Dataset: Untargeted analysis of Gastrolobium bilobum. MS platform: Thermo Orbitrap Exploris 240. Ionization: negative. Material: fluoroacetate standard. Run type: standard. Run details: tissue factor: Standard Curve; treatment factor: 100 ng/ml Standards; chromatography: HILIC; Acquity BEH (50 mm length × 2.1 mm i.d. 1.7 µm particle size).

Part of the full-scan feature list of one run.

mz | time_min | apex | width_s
114.9898 | 0.16 | 3.5e4 | 1
339.2330 | 0.16 | 2.0e5 | 1
602.3676 | 0.16 | 1.9e5 | 1
171.9469 | 0.16 | 1.7e5 | 1
306.1095 | 0.16 | 1.4e5 | 1
253.0717 | 0.16 | 1.3e5 | 1
196.9021 | 0.16 | 1.1e5 | 1
274.8909 | 0.16 | 9.9e4 | 2
255.8804 | 0.16 | 9.3e4 | 1
344.9790 | 0.16 | 7.8e4 | 8
174.9541 | 0.16 | 7.3e4 | 1
262.9761 | 0.16 | 5.3e4 | 2
80.0016 | 0.16 | 4.6e4 | 4
72.9931 | 0.16 | 3.9e4 | 1
186.9341 | 0.16 | 3.9e4 | 1
461.3066 | 0.16 | 3.5e4 | 1
630.3873 | 0.16 | 1.7e5 | 1
547.3144 | 0.16 | 1.5e5 | 1
619.3717 | 0.16 | 1.4e5 | 1
523.2792 | 0.16 | 1.3e5 | 1
212.9792 | 0.16 | 1.1e5 | 8
417.2716 | 0.16 | 1.1e5 | 1
68.0016 | 0.16 | 1.0e5 | 3
524.2792 | 0.16 | 1.0e5 | 1
509.2987 | 0.16 | 8.3e4 | 1
401.2123 | 0.16 | 7.8e4 | 1
503.3745 | 0.16 | 6.5e4 | 1
353.2156 | 0.16 | 6.5e4 | 2
251.1289 | 0.16 | 5.8e4 | 2
115.0037 | 0.16 | 5.4e4 | 2
128.0102 | 0.16 | 4.9e4 | 1
83.9310 | 0.16 | 4.1e4 | 2
128.9286 | 0.17 | 1.5e5 | 3
148.0501 | 0.17 | 1.3e5 | 1
525.2940 | 0.17 | 1.3e5 | 1
521.3554 | 0.17 | 1.3e5 | 1
158.9755 | 0.17 | 1.3e5 | 2
701.4270 | 0.17 | 1.1e5 | 1
635.3672 | 0.17 | 1.1e5 | 1
88.0040 | 0.17 | 8.0e4 | 2
653.4057 | 0.17 | 6.1e4 | 1
103.0036 | 0.17 | 5.9e4 | 2
67.0425 | 0.17 | 5.3e4 | 1
79.0176 | 0.17 | 4.1e4 | 2
63.0440 | 0.17 | 2.6e5 | 1
148.0544 | 0.17 | 2.2e5 | 1
211.1339 | 0.17 | 1.8e5 | 1
384.1650 | 0.17 | 1.7e5 | 1
599.3812 | 0.17 | 1.6e5 | 1
439.3060 | 0.17 | 1.5e5 | 1
511.3281 | 0.17 | 1.1e5 | 1
269.1312 | 0.17 | 1.1e5 | 1
82.9719 | 0.17 | 1.0e5 | 1
63.1555 | 0.17 | 9.3e4 | 1
118.9268 | 0.17 | 8.3e4 | 3
301.1116 | 0.17 | 7.8e4 | 1
391.1808 | 0.17 | 7.7e4 | 1
479.3744 | 0.17 | 7.6e4 | 1
371.1534 | 0.17 | 7.0e4 | 1
363.2000 | 0.17 | 6.1e4 | 1
135.0122 | 0.17 | 5.9e4 | 1
270.1352 | 0.17 | 5.3e4 | 1
617.3562 | 0.17 | 4.9e4 | 1
157.9313 | 0.17 | 4.3e4 | 2
477.2543 | 0.17 | 2.3e5 | 1
80.9168 | 0.17 | 2.0e5 | 1
597.3376 | 0.17 | 1.9e5 | 1
216.0878 | 0.17 | 1.7e5 | 1
277.1843 | 0.17 | 1.6e5 | 1
338.1610 | 0.17 | 1.6e5 | 1
412.1923 | 0.17 | 1.6e5 | 1
572.4534 | 0.17 | 1.6e5 | 1
63.9926 | 0.17 | 1.4e5 | 2
165.0192 | 0.17 | 1.4e5 | 2
173.0455 | 0.17 | 1.4e5 | 2
353.2017 | 0.17 | 1.3e5 | 1
437.2561 | 0.17 | 1.2e5 | 1
436.2525 | 0.17 | 1.1e5 | 1
157.1234 | 0.17 | 1.1e5 | 1
369.3010 | 0.17 | 1.1e5 | 1
223.9086 | 0.17 | 1.1e5 | 2
270.2074 | 0.17 | 1.0e5 | 1
62.9854 | 0.17 | 9.8e4 | 1
561.2937 | 0.17 | 7.7e4 | 1
235.9260 | 0.17 | 7.5e4 | 2
372.3042 | 0.17 | 6.8e4 | 1
189.0406 | 0.17 | 6.6e4 | 2
401.1562 | 0.17 | 4.7e4 | 1
161.0455 | 0.17 | 4.7e4 | 2
281.1395 | 0.17 | 2.7e5 | 1
379.1950 | 0.17 | 2.6e5 | 1
60.7800 | 0.17 | 2.4e5 | 1
393.1966 | 0.17 | 2.3e5 | 1
80.9748 | 0.17 | 2.2e5 | 1
78.9188 | 0.17 | 2.1e5 | 1
503.0663 | 0.17 | 2.0e5 | 1
171.0662 | 0.17 | 2.0e5 | 1
395.1759 | 0.17 | 1.7e5 | 1
501.0688 | 0.17 | 1.6e5 | 1
68.9958 | 0.17 | 1.5e5 | 3
291.2000 | 0.17 | 1.4e5 | 1
57.9757 | 0.17 | 1.3e5 | 2
317.2124 | 0.17 | 1.3e5 | 1
60.5581 | 0.17 | 1.0e5 | 1
395.1902 | 0.17 | 9.1e4 | 1
303.1603 | 0.17 | 9.1e4 | 1
61.0021 | 0.17 | 9.0e4 | 1
593.3886 | 0.17 | 8.4e4 | 1
393.2765 | 0.17 | 7.3e4 | 1
369.2107 | 0.17 | 7.2e4 | 1
540.9824 | 0.17 | 7.1e4 | 1
451.2731 | 0.17 | 6.9e4 | 1
419.2033 | 0.17 | 6.8e4 | 1
371.2588 | 0.17 | 6.8e4 | 1
297.2435 | 0.17 | 6.6e4 | 1
275.8879 | 0.17 | 5.4e4 | 2
117.9287 | 0.18 | 2.5e5 | 2
534.9890 | 0.18 | 2.4e5 | 1
400.2626 | 0.18 | 2.0e5 | 1
364.2859 | 0.18 | 1.8e5 | 1
114.9341 | 0.18 | 1.6e5 | 1
87.0088 | 0.18 | 1.2e5 | 2
225.1132 | 0.18 | 1.1e5 | 1
227.0606 | 0.18 | 1.1e5 | 2
606.3405 | 0.18 | 9.7e4 | 1
263.1652 | 0.18 | 9.3e4 | 1
169.0506 | 0.18 | 8.8e4 | 1
136.8629 | 0.18 | 8.2e4 | 2
160.9184 | 0.18 | 8.0e4 | 2
126.9050 | 0.18 | 7.6e4 | 3
209.1183 | 0.18 | 7.4e4 | 1
465.2533 | 0.18 | 6.8e4 | 1
199.0069 | 0.18 | 6.6e4 | 1
507.2643 | 0.18 | 6.5e4 | 1
228.1605 | 0.18 | 6.1e4 | 3
84.9387 | 0.18 | 4.7e4 | 4
88.9880 | 0.18 | 4.0e4 | 2
160.0377 | 0.18 | 3.8e4 | 5
132.8679 | 0.18 | 2.3e5 | 2
211.0976 | 0.18 | 1.9e5 | 1
441.2975 | 0.18 | 1.8e5 | 1
355.1760 | 0.18 | 1.7e5 | 1
327.1637 | 0.18 | 1.7e5 | 1
562.0078 | 0.18 | 1.7e5 | 1
396.3115 | 0.18 | 1.5e5 | 1
539.3102 | 0.18 | 1.5e5 | 1
337.2136 | 0.18 | 1.3e5 | 1
93.0206 | 0.18 | 1.3e5 | 1
434.3036 | 0.18 | 1.2e5 | 1
272.1868 | 0.18 | 9.7e4 | 1
461.3239 | 0.18 | 9.1e4 | 1
511.0977 | 0.18 | 9.1e4 | 1
305.2157 | 0.18 | 8.6e4 | 1
444.3340 | 0.18 | 8.3e4 | 1
177.0956 | 0.18 | 8.3e4 | 2
267.1240 | 0.18 | 5.8e4 | 1
413.3021 | 0.18 | 2.5e5 | 1
299.2593 | 0.18 | 2.5e5 | 1
134.8652 | 0.18 | 2.0e5 | 1
415.2822 | 0.18 | 1.4e5 | 1
382.2963 | 0.18 | 1.3e5 | 1
457.2638 | 0.18 | 1.3e5 | 1
152.0353 | 0.18 | 1.3e5 | 1
366.3015 | 0.18 | 1.2e5 | 1
465.2926 | 0.18 | 9.8e4 | 1
369.2763 | 0.18 | 8.8e4 | 1
399.2506 | 0.18 | 7.1e4 | 1
160.9356 | 0.18 | 6.7e4 | 1
129.0194 | 0.18 | 4.7e4 | 3
295.1557 | 0.18 | 4.4e4 | 1
353.1609 | 0.18 | 1.8e5 | 1
191.0197 | 0.18 | 1.7e5 | 3
376.2626 | 0.18 | 1.5e5 | 1
380.2806 | 0.18 | 1.5e5 | 1
432.2711 | 0.18 | 1.4e5 | 1
233.9298 | 0.18 | 1.2e5 | 5
458.2878 | 0.18 | 1.1e5 | 1
422.2859 | 0.18 | 1.0e5 | 1
411.2866 | 0.18 | 8.0e4 | 1
197.0204 | 0.18 | 7.4e4 | 1
390.8704 | 0.18 | 6.8e4 | 4
283.1918 | 0.18 | 5.9e4 | 1
297.1706 | 0.18 | 4.9e4 | 1
458.3489 | 0.18 | 4.9e4 | 1
119.9244 | 0.18 | 3.9e4 | 2
403.2811 | 0.19 | 2.5e5 | 1
421.2266 | 0.19 | 2.5e5 | 1
444.2970 | 0.19 | 2.2e5 | 1
220.0979 | 0.19 | 1.5e5 | 1
249.1496 | 0.19 | 1.2e5 | 1
227.0550 | 0.19 | 9.7e4 | 2
387.2514 | 0.19 | 8.9e4 | 1
434.2679 | 0.19 | 8.5e4 | 1
271.2279 | 0.19 | 7.8e4 | 1
457.2924 | 0.19 | 7.6e4 | 1
210.0771 | 0.19 | 5.4e4 | 1
400.2709 | 0.19 | 2.4e5 | 1
229.9372 | 0.19 | 2.4e5 | 4
421.1411 | 0.19 | 2.2e5 | 1
239.0562 | 0.19 | 2.1e5 | 1
